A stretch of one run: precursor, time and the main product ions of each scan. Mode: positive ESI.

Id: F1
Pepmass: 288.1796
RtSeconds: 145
215.1223,7
175.0877,18
171.0934,5
157.0748,10
156.0555,4
143.0955,6
130.0806,5
130.0608,4
129.0769,98
120.0546,12
118.0597,23
110.0434,11
86.0658,100
84.0499,9
72.0474,31
70.0320,11
69.0357,5
//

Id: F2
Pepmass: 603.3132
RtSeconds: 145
603.3128,20
504.2411,6
407.1861,10
360.1846,4
261.1095,6
245.1176,12
244.1147,100
233.1127,7
227.0869,6
197.1102,18
169.1127,13
147.0534,16
136.0511,8
70.0316,6
//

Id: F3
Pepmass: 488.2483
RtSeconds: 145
488.2489,30
357.2046,29
343.1766,12
342.1747,52
341.1736,75
263.0925,11
260.1472,20
245.1152,41
244.1507,18
244.1144,100
229.0841,23
227.0869,11
218.1194,11
217.1160,52
216.1067,8
211.1269,32
201.0876,24
197.1107,9
184.1318,10
183.1295,73
181.0771,14
171.0561,9
169.1127,8
155.0595,11
147.0533,80
130.0249,24
129.0771,23
127.0616,10
126.0294,9
120.0543,51
115.0602,8
110.0439,11
104.0246,27
86.0658,19
84.0498,11
70.0317,40
//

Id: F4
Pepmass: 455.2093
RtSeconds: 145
244.1496,9
244.1135,12
235.1024,11
229.1392,10
226.1397,8
226.1030,15
216.1241,16
215.1222,100
211.1248,13
197.1094,11
195.0599,11
185.1451,10
183.1284,24
181.0787,11
175.0979,8
173.0726,10
171.0555,13
169.1118,17
167.0601,20
155.0599,23
147.0533,8
143.0948,16
143.0573,8
136.0513,10
129.0770,50
127.0616,23
120.0545,12
116.0448,9
115.0598,15
110.0436,25
102.0262,10
86.0652,28
86.0290,9
84.0501,22
84.0130,12
70.0318,38
//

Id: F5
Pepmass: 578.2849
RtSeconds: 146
578.2875,7
576.2933,12
575.2815,10
573.3123,9
514.2841,8
500.2337,5
469.2004,6
429.2100,6
428.2090,20
419.7131,8
377.1858,5
376.1823,17
363.1707,17
354.1691,6
350.1290,17
332.1182,11
331.1514,12
315.1598,11
314.1608,68
312.1822,7
266.1111,13
259.0618,5
245.1134,11
235.1038,11
230.1425,6
229.1388,38
226.1027,10
218.1054,11
217.1020,100
203.0844,6
155.0681,6
148.0193,5
120.0547,6
120.0211,9
110.0439,7
70.0318,9
//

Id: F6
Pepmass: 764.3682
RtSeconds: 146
764.3676,100
762.4098,4
747.3601,4
746.3563,7
701.3714,16
700.3688,39
683.3604,4
682.3570,8
635.3269,4
522.2073,4
521.2040,12
493.2082,9
489.2861,12
488.2837,35
475.1964,5
457.2036,4
391.2275,5
374.1293,4
356.1191,4
310.1296,5
278.0759,5
277.0729,36
259.0616,11
245.1534,9
245.1147,9
244.1510,69
244.1150,6
226.1386,11
218.1208,5
217.1168,34
213.0699,6
196.0421,15
185.0719,4
167.0604,3
147.0895,4
129.0772,5
//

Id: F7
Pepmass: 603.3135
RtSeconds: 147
603.3132,22
504.2422,5
407.1863,9
360.1839,5
261.1097,6
245.1173,14
244.1145,100
233.1129,7
227.0867,5
197.1101,18
169.1127,13
147.0533,15
136.0512,9
//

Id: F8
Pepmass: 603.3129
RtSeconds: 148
603.3132,21
504.2414,5
407.1864,10
360.1833,5
261.1097,6
245.1171,14
244.1144,100
233.1130,7
227.0864,5
197.1101,20
169.1127,13
147.0533,15
136.0513,8
70.0314,4
//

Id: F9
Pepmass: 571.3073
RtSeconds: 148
428.2080,8
331.1516,5
329.1721,7
314.1599,7
245.1148,4
244.1196,6
243.1189,21
231.1010,14
230.0976,100
226.1028,7
225.1064,5
217.1100,7
216.1255,6
215.1224,43
213.0698,12
197.1101,6
133.0358,8
120.0546,4
86.0659,4
70.0317,10
//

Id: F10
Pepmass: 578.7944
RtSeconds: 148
578.7959,9
577.2907,7
576.7991,6
576.2937,15
575.2819,4
573.3148,9
500.2332,6
429.2110,10
428.2084,11
420.2142,5
419.7138,8
406.2166,4
405.7154,5
363.1695,24
332.1509,5
331.1521,8
315.1627,18
314.1603,100
266.1115,20
249.0836,6
245.1138,10
244.1151,7
235.1035,16
229.1388,6
226.1030,10
218.1065,11
217.1019,90
195.0938,5
183.1298,6
171.0563,4
155.0675,8
129.0770,6
120.0538,6
110.0438,8
101.0426,4
70.0321,11
//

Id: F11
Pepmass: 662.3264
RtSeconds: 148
662.3268,17
660.3138,12
659.3084,17
472.2145,9
463.2149,16
435.2195,29
419.1960,17
399.1702,10
391.2004,17
366.1570,14
350.1260,18
347.1535,8
315.1638,17
314.1608,100
306.1087,38
301.1442,8
300.1443,35
281.1241,17
272.1472,7
249.0845,14
245.1163,11
244.1151,62
229.1025,38
226.1022,10
217.1014,59
203.0845,78
201.1054,7
189.0676,10
183.1293,10
171.0558,16
155.0599,15
147.0531,12
136.0512,29
129.0769,11
127.0613,11
70.0316,20
//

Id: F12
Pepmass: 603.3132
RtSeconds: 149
603.3130,17
504.2427,5
407.1864,8
261.1096,5
245.1174,14
244.1144,100
233.1132,8
227.0869,6
197.1102,21
169.1124,15
147.0533,19
136.0514,11
70.0318,7
//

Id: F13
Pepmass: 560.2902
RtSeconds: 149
330.1934,5
244.1140,4
232.0843,6
231.0821,46
218.1046,14
217.1014,100
204.0876,4
203.0848,38
199.0898,5
189.0680,5
185.0726,4
183.1300,5
171.0563,5
155.0592,4
129.0771,10
86.0655,9
70.0316,9
//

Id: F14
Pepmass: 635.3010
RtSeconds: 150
635.3020,7
421.1659,20
392.1572,8
344.1730,8
342.1759,21
341.1725,100
328.1554,8
326.1614,8
314.1610,20
293.1195,8
292.1173,39
275.0912,10
267.1026,16
264.1192,6
258.0956,9
245.1183,11
244.1507,6
244.1146,64
226.1026,7
217.1009,23
216.1236,8
215.1221,59
209.0744,15
203.0958,7
189.0675,8
183.1298,7
181.0777,31
171.0550,11
155.0601,12
147.0522,11
136.0514,52
129.0766,15
127.0612,11
120.0549,6
118.0597,7
70.0324,13
//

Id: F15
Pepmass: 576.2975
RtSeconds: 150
576.2914,24
574.3116,9
573.3124,12
500.2334,6
429.2101,16
428.2087,82
420.2139,8
419.7139,9
405.7146,7
363.1698,28
332.1509,8
331.1512,48
315.1613,22
314.1610,100
266.1109,19
245.1137,42
244.1145,16
235.1040,17
234.0924,7
227.0995,6
226.1026,27
218.1188,10
217.1077,55
217.0649,6
215.1226,7
195.0947,7
189.0675,7
183.1297,8
171.0555,8
155.0624,11
129.0767,16
126.0300,8
120.0541,22
110.0441,14
86.0654,7
70.0318,19
//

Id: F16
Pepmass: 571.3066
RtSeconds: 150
428.2078,77
363.1687,39
339.1943,16
331.1516,49
315.1624,15
314.1604,100
308.1252,15
266.1120,17
253.0793,25
245.1122,35
244.1143,28
243.1191,18
235.1028,47
230.0975,46
226.1025,79
217.1036,100
215.1216,37
211.1259,15
199.0902,15
198.1087,15
197.1101,27
195.0947,21
189.0685,20
183.1302,24
171.0560,35
169.1134,15
169.0762,15
156.0549,16
155.0591,41
129.0775,49
127.0612,37
120.0540,36
115.0602,17
110.0439,29
86.0655,26
70.0318,51
//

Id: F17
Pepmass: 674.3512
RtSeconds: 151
505.2452,6
504.2419,20
407.1866,4
268.1522,5
261.1100,8
245.1169,13
244.1144,100
233.1128,13
147.0533,10
//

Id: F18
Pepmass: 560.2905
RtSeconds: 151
330.1916,5
244.1142,5
232.0840,7
231.0815,50
218.1043,12
217.1014,100
204.0877,4
203.0847,36
171.0558,5
155.0590,4
129.0769,7
86.0656,8
70.0317,11
//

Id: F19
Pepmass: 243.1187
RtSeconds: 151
227.0691,33
209.0564,4
199.0719,6
197.1103,10
184.0601,6
182.0640,10
167.0317,6
166.0472,6
154.0498,4
152.0833,5
139.0331,5
132.0773,23
123.0003,4
120.0556,8
105.0416,4
87.0697,6
86.0656,78
85.0148,4
84.0503,6
84.0133,100
70.0318,4
//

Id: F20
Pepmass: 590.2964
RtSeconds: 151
590.2953,8
573.3130,7
528.2324,5
434.2155,4
433.7119,8
419.7140,4
377.1666,5
365.2111,4
363.1692,13
337.2142,4
329.1404,7
315.1633,17
314.1605,100
296.1485,5
294.1080,10
292.0931,4
266.1114,6
244.1512,5
244.1138,12
235.1037,11
229.1391,8
218.1054,5
217.1014,56
189.0679,19
183.1295,6
171.0564,6
166.0389,5
155.0607,6
129.0767,9
127.0612,4
120.0539,4
70.0313,8
//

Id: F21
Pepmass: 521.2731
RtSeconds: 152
495.2890,13
448.2494,12
420.2530,13
339.1928,13
314.1608,59
310.1284,14
293.1029,22
292.1176,24
245.0988,21
244.1489,12
244.1148,25
244.0773,10
243.1189,11
238.1030,12
233.1132,9
229.1029,12
227.0969,15
226.1027,11
217.1016,100
211.1263,23
203.0857,10
201.1043,17
197.1112,10
183.1295,47
171.0561,13
155.0593,11
136.0508,11
133.0364,9
129.0772,38
127.0610,10
120.0537,9
116.0440,9
110.0442,24
101.0421,9
86.0658,22
70.0315,30
//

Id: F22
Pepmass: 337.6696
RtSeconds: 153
261.1094,15
245.1172,12
244.1143,100
234.1156,6
233.1127,45
227.0866,20
171.0918,10
147.0533,51
144.0973,5
143.0943,61
136.0511,19
130.0248,25
72.0476,14
70.0317,20
//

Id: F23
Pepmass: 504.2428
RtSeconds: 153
502.2747,6
263.1245,7
261.1088,9
245.1169,14
244.1503,5
244.1139,100
243.1193,6
234.1146,5
233.1141,18
227.0865,11
226.1381,5
226.1016,6
217.1025,5
197.1096,13
187.0666,6
181.0766,5
171.0545,7
155.0595,11
147.0533,41
143.0944,5
141.0781,4
136.0514,11
130.0243,13
129.0772,20
127.0604,7
120.0549,8
116.0437,6
115.0597,6
110.0434,9
102.0261,5
86.0658,8
84.0494,5
84.0135,6
70.0317,19
//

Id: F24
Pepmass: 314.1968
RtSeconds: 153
240.1178,4
202.1085,5
201.1049,51
197.1097,8
169.1124,19
169.0550,9
156.0978,6
155.0955,100
141.1148,10
139.0983,11
129.0772,21
120.0545,12
112.0846,24
110.0439,5
98.0670,15
86.0653,10
84.0494,9
84.0135,5
70.0314,7
//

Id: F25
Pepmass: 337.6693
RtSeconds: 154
261.1100,15
245.1170,12
244.1144,100
234.1161,7
233.1130,45
227.0865,21
171.0920,11
148.0566,4
147.0533,55
144.0973,6
143.0943,65
136.0517,19
130.0247,27
84.0129,4
72.0476,15
70.0317,23
//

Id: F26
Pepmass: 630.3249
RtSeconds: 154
630.3249,26
627.3714,5
411.2539,7
391.1909,10
387.1957,8
369.1848,8
318.1561,4
312.1817,5
245.1168,16
244.1145,100
240.1193,7
227.0871,6
217.1022,9
197.1101,5
147.0533,17
129.0773,5
//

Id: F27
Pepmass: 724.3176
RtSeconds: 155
724.3153,16
722.3228,7
619.2719,10
601.2624,10
508.2376,17
472.2005,7
454.1877,7
438.2019,27
437.1980,100
429.2110,21
428.2084,84
419.1867,9
392.1567,8
385.1676,8
340.1417,8
332.1513,15
331.1521,15
323.1609,6
314.1396,20
312.1079,7
288.1081,21
267.1027,7
256.1156,8
253.1043,20
244.1145,14
235.0932,14
226.1024,7
217.0654,32
207.0955,9
189.0677,7
185.0727,31
169.0768,7
167.0606,15
157.0752,12
120.0545,14
70.0315,7
//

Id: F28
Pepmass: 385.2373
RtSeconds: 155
272.1475,22
216.1255,12
215.1221,100
169.1127,8
156.0623,4
155.0592,49
128.0641,4
127.0613,52
86.0656,9
70.0317,21
//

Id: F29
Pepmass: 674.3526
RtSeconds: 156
505.2430,5
504.2419,15
407.1861,5
314.1603,4
268.1529,5
261.1102,9
245.1157,14
244.1143,100
233.1127,13
227.0863,5
147.0533,12
70.0318,4
//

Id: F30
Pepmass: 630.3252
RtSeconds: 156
630.3247,21
627.3704,8
411.2537,13
391.1905,10
387.1956,7
369.1849,7
341.1734,6
318.1551,8
312.1810,11
245.1167,16
244.1144,100
240.1193,8
227.0867,6
217.1020,18
215.1228,4
211.1268,6
197.1100,10
183.1298,5
169.1130,6
147.0533,18
129.0773,8
70.0317,5
//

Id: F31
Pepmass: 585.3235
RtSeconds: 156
585.3231,48
487.2558,16
486.2525,54
469.2256,13
438.2662,14
410.2697,6
389.1957,8
372.1810,5
371.1854,16
345.1754,7
344.1729,32
340.1964,8
339.1936,28
326.1772,6
325.1775,26
314.1603,6
307.1658,9
261.1304,6
242.1353,11
229.1025,8
227.0888,18
226.1027,100
225.1064,6
217.1013,6
214.1382,12
199.0897,11
198.1066,24
197.1101,31
196.1260,5
171.0553,5
169.1131,19
148.0375,18
115.0597,11
101.0422,13
86.0655,6
70.0317,12
//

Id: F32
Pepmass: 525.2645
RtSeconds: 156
314.1611,8
245.1173,14
244.1142,100
227.0871,13
226.1025,7
217.1022,7
211.1257,4
183.1297,7
171.0555,7
155.0595,7
147.0533,37
136.0520,6
130.0249,8
129.0769,10
127.0616,4
120.0543,4
115.0602,4
110.0439,5
86.0649,11
70.0315,15
//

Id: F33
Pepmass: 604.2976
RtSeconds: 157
604.2972,60
491.2359,4
490.2340,28
489.2310,86
462.2393,6
461.2354,19
442.2324,8
441.2296,28
361.1870,11
360.1836,44
344.1731,6
343.1766,4
342.1727,14
327.1644,18
326.1613,89
298.1648,6
293.1013,5
262.1127,18
261.1099,100
245.0985,13
234.1160,12
233.1131,69
229.1022,14
228.0900,11
227.0866,80
201.1052,7
198.1131,8
197.1102,61
183.1303,4
170.1158,6
169.1127,59
137.0544,4
136.0515,48
116.0439,17
72.0477,6
70.0318,12
//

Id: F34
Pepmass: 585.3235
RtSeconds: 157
585.3229,21
487.2562,8
486.2514,23
469.2279,5
438.2656,6
371.1841,7
345.1756,21
344.1724,100
339.1935,12
326.1646,6
325.1776,12
314.1594,6
247.1142,11
244.1148,5
242.1352,18
229.1023,24
228.0898,9
227.0868,55
226.1030,51
225.1069,9
217.1015,7
214.1379,9
208.0808,6
199.0894,37
198.1066,12
197.1100,19
183.0926,4
171.0557,5
169.1127,12
148.0372,9
131.0930,17
129.0770,5
115.0598,7
101.0419,9
86.0658,15
70.0317,15
//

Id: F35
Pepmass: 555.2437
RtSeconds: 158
553.3323,12
310.2016,4
245.0999,25
244.1144,100
227.0867,6
211.1270,24
183.1298,14
147.0533,18
136.0513,6
120.0546,4
70.0318,6
//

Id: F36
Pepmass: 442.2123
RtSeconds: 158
253.1157,45
251.1361,21
245.0622,67
244.1140,41
235.1034,72
231.0817,24
229.1388,17
229.0843,24
227.0508,33
226.1024,23
217.1012,27
217.0652,69
215.1225,42
211.1271,20
203.0843,97
201.0885,20
199.0532,30
197.1098,27
185.0728,29
183.1292,19
181.0406,34
176.0982,17
168.0440,19
156.0546,25
155.0595,20
140.0466,48
133.0358,46
129.0772,79
116.0439,66
110.0436,100
102.0261,45
101.0423,20
86.0657,48
84.0499,20
84.0129,36
70.0318,33
//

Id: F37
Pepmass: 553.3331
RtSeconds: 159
553.3333,11
245.1087,14
244.1145,100
227.0868,6
211.1270,25
183.1297,15
147.0534,20
70.0318,6
//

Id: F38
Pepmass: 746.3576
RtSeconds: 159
746.3571,100
684.3638,6
683.3614,25
682.3580,60
503.1938,4
489.2868,4
488.2839,13
475.1976,9
411.1970,5
391.2278,3
356.1193,7
328.1232,5
292.1180,5
259.0612,11
245.1540,9
245.1140,5
244.1511,67
226.1392,12
218.1203,5
217.1170,39
195.0584,3
167.0606,3
147.0900,5
129.0771,4
70.0315,4
//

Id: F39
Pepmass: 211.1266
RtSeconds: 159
211.1265,44
194.0989,5
183.1294,32
155.1319,19
155.0557,8
154.0511,100
153.0434,13
138.1036,49
114.0644,12
98.0309,29
86.0654,25
70.0316,31
//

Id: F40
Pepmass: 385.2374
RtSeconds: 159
272.1479,21
266.1126,6
254.1376,6
235.1061,7
229.1384,6
226.1383,8
226.1032,5
216.1258,11
215.1220,91
213.1035,6
211.1270,16
197.1125,6
195.0943,11
183.1296,13
175.0990,5
173.0711,6
169.1123,19
167.0965,8
156.0596,14
155.0594,75
143.0936,11
136.0518,8
130.0619,8
129.0767,31
128.0641,6
127.0610,100
120.0541,18
116.0429,15
115.0593,6
112.0494,6
110.0438,33
86.0653,30
84.0490,20
84.0131,9
72.0467,5
70.0314,49
//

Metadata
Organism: Staphylococcus sp.
Acquired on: impact HD
Setting: human skin isolate
Material: culture extract of skin isolate
Extract: SPE HLB, 100% MeOH elution
Medium: TSB
Title: Human Skin Microbiome Isolates
Tags: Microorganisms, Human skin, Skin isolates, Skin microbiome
